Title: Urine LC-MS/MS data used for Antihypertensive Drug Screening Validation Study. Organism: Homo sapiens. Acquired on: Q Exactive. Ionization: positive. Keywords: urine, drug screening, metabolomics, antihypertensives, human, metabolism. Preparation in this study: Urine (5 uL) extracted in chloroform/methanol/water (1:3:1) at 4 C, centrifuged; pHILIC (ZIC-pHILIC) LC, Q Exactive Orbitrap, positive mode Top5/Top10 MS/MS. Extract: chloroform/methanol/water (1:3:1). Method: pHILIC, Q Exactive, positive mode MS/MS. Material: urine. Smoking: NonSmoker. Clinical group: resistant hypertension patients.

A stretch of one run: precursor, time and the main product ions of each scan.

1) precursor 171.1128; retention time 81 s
55.0542(9)
57.0573(10)
72.0445(22)
83.0857(3)
84.0809(9)
89.0706(11)
108.0804(7)
112.0757(6)
125.1077(100)
126.0916(2)
154.0866(2)
171.1134(87)

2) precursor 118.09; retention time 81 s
58.0655(100)
59.0730(48)
62.0137(11)
62.9018(10)

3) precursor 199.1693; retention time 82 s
53.0023(11)
55.0544(15)
69.0700(100)
83.0858(3)
111.1164(70)
158.1549(11)

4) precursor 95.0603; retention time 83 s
53.9978(100)
54.0343(87)
68.0496(9)
95.0601(35)

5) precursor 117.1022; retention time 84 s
59.0493(5)
72.0445(70)
74.0963(100)
100.0754(57)
117.1026(24)

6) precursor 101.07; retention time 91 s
56.0497(5)
59.0606(100)
60.0448(42)
101.0713(5)

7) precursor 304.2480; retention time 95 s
53.0027(4)
55.0547(10)
69.0699(69)
83.0858(2)
111.1174(100)
199.1683(16)

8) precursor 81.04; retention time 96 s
53.9977(36)
54.0342(100)

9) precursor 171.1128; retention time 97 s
55.0542(7)
57.0573(8)
69.0699(2)
72.0445(21)
83.0850(3)
84.0809(7)
89.0706(7)
108.0804(7)
112.0757(2)
125.1077(100)
154.0866(2)
171.1134(76)

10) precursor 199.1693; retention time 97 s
53.0026(9)
55.0547(14)
69.0699(100)
74.0963(4)
83.0857(2)
111.1163(64)
158.1548(9)

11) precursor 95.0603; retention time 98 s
53.9978(100)
54.0343(80)
68.0496(3)
95.0600(33)

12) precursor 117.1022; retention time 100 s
72.0445(64)
74.0964(100)
100.0753(52)
117.1026(13)

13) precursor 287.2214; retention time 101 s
53.0026(10)
55.0546(9)
69.0700(96)
73.9586(4)
80.1041(5)
83.0851(5)
99.1241(5)
111.1166(100)

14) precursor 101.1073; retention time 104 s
54.9981(3)
59.0606(86)
60.0448(39)
90.8880(4)
101.1070(100)

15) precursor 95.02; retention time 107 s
53.9977(100)
54.0342(77)
68.0496(2)

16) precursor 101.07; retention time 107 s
59.0606(100)
60.0448(41)
101.0713(5)

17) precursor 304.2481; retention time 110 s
53.0027(6)
55.0547(13)
69.0699(74)
83.0858(4)
111.1173(100)
199.1684(13)

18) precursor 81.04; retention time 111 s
53.9978(35)
54.0343(100)
61.9101(2)

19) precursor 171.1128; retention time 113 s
55.0546(7)
57.0574(9)
72.0445(21)
83.0850(4)
84.0809(7)
89.0706(10)
108.0804(8)
125.1077(100)
171.1134(78)

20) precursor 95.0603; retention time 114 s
53.9977(100)
54.0343(80)
68.0496(3)
95.0600(39)

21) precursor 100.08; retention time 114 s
55.0546(100)
55.9432(12)
83.0858(83)
92.8837(18)

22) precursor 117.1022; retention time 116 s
59.0493(6)
72.0444(71)
74.0964(100)
100.0753(60)
117.1026(23)

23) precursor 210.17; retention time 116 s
57.0336(3)
59.0493(100)
66.9514(2)
75.9703(3)
77.0602(2)
117.0917(23)
128.9542(20)
150.0671(11)
152.0072(12)
168.0782(17)
169.0330(6)
193.1451(11)

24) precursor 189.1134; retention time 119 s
50.9813(3)
62.9819(9)
64.9274(8)
66.0340(52)
107.0602(100)
123.9649(7)
148.0870(38)
160.1929(4)
173.1614(4)
189.1124(80)

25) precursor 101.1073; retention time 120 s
56.0497(7)
59.0606(93)
60.0447(35)
73.0762(7)
101.1069(100)

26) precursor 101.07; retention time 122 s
59.0606(100)
60.0448(33)
62.9113(3)
73.0762(7)

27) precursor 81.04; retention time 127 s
53.9978(45)
54.0343(100)

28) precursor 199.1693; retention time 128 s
53.0026(9)
55.0547(16)
57.0700(3)
69.0700(100)
83.0857(2)
111.1163(75)
158.1548(10)

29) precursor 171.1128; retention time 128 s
55.0546(4)
57.0573(10)
72.0446(21)
83.0850(3)
84.0809(8)
89.0706(8)
108.0804(9)
112.0757(3)
125.1077(100)
126.0916(2)
154.0866(5)
171.1134(86)

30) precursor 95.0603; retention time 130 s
53.9977(100)
54.0342(89)
55.0419(2)
68.0496(3)
95.0598(26)

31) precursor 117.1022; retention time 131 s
72.0445(49)
74.0965(100)
100.0756(61)
117.1026(31)

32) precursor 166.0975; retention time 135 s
83.0606(16)
102.0215(3)
124.0864(100)
125.0705(4)
149.0712(4)
166.0973(18)

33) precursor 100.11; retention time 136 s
55.0547(69)
58.0290(13)
82.0652(14)
83.0850(100)
100.1115(13)

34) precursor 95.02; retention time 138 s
53.9978(100)
54.0343(77)
68.0496(3)

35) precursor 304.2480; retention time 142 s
53.0027(8)
55.0544(11)
69.0700(83)
83.0851(3)
111.1164(100)
199.1685(13)

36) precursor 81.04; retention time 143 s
53.9977(42)
54.0342(100)

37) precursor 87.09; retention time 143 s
69.9099(5)
70.0653(45)
83.0169(6)
87.0918(100)

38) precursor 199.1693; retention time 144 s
53.0026(9)
55.0547(19)
69.0699(100)
71.0491(2)
74.0964(3)
83.0858(2)
89.0762(2)
111.1173(75)
158.1549(10)

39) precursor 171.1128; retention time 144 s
55.0542(8)
57.0575(11)
69.0699(2)
72.0446(21)
83.0851(4)
84.0809(10)
89.0706(11)
108.0804(8)
112.0757(7)
125.1077(100)
154.0866(3)
171.1134(84)

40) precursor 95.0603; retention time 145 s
53.9978(100)
54.0343(67)
67.0294(3)
68.0496(8)
95.0600(25)

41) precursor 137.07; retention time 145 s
70.0554(5)
94.0647(34)
110.0597(10)
137.0715(100)

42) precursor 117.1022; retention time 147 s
59.0493(7)
72.0444(73)
74.0963(100)
77.0615(6)
100.0754(48)
117.1026(25)

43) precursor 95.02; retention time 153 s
53.9977(100)
54.0343(90)
67.0294(3)
68.0496(4)

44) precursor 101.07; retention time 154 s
56.0497(3)
59.0606(100)
60.0448(32)
101.0713(3)

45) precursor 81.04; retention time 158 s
53.9978(38)
54.0343(100)

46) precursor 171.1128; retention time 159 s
55.0546(8)
57.0575(11)
58.0655(2)
69.0699(3)
72.0446(22)
83.0851(6)
84.0809(9)
89.0707(11)
108.0804(7)
112.0757(3)
125.1077(100)
126.0916(2)
171.1134(78)

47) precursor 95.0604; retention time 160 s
53.9977(100)
54.0343(74)
95.0600(24)

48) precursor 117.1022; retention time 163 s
59.0493(7)
72.0445(68)
74.0964(100)
100.0753(63)
117.1026(30)

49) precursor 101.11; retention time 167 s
56.0497(3)
59.0606(100)
60.0449(25)
101.1070(61)

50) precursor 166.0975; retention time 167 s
73.0643(2)
83.0599(15)
124.0867(100)
125.0705(3)
166.0975(19)

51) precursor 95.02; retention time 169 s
53.9977(100)
54.0343(79)
68.0496(3)

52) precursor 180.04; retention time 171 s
55.0678(2)
56.9652(100)
77.0711(2)
85.0486(3)
97.9910(10)
105.0336(18)
114.0229(3)
116.0022(17)
139.0190(3)
162.8149(4)

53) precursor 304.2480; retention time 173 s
53.0027(6)
55.0547(13)
69.0700(78)
83.0850(3)
91.0544(6)
111.1163(100)
199.1680(14)

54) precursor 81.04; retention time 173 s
53.9977(41)
54.0342(100)
75.0461(2)

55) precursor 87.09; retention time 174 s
70.0649(44)
80.0586(6)
83.8714(6)
87.0918(100)

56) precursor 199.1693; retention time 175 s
53.0026(7)
55.0544(14)
69.0700(100)
74.0964(2)
111.1164(67)
158.1549(11)

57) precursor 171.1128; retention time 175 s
55.0542(8)
57.0573(11)
72.0446(26)
83.0851(3)
84.0809(7)
87.0187(2)
89.0707(11)
108.0804(8)
112.0757(3)
125.1077(100)
171.1134(84)

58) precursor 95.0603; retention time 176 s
53.9978(100)
54.0343(73)
67.0288(2)
68.0496(3)
95.0600(29)

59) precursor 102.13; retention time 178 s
57.0450(3)
58.0654(5)
59.0605(4)
60.0447(2)
61.0398(100)
74.0963(10)
102.1280(55)

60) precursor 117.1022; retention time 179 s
58.0650(5)
59.0493(10)
72.0444(73)
74.0965(100)
100.0755(62)
117.1026(41)

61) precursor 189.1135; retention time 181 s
62.9819(19)
64.9273(7)
66.0340(45)
71.9014(3)
107.0603(100)
123.9648(8)
124.9684(5)
148.0874(36)
189.1126(66)

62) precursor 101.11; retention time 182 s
56.0497(3)
59.0606(100)
60.0447(21)
101.1069(43)

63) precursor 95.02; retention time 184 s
53.9978(100)
54.0343(79)
67.0294(3)
68.0496(3)
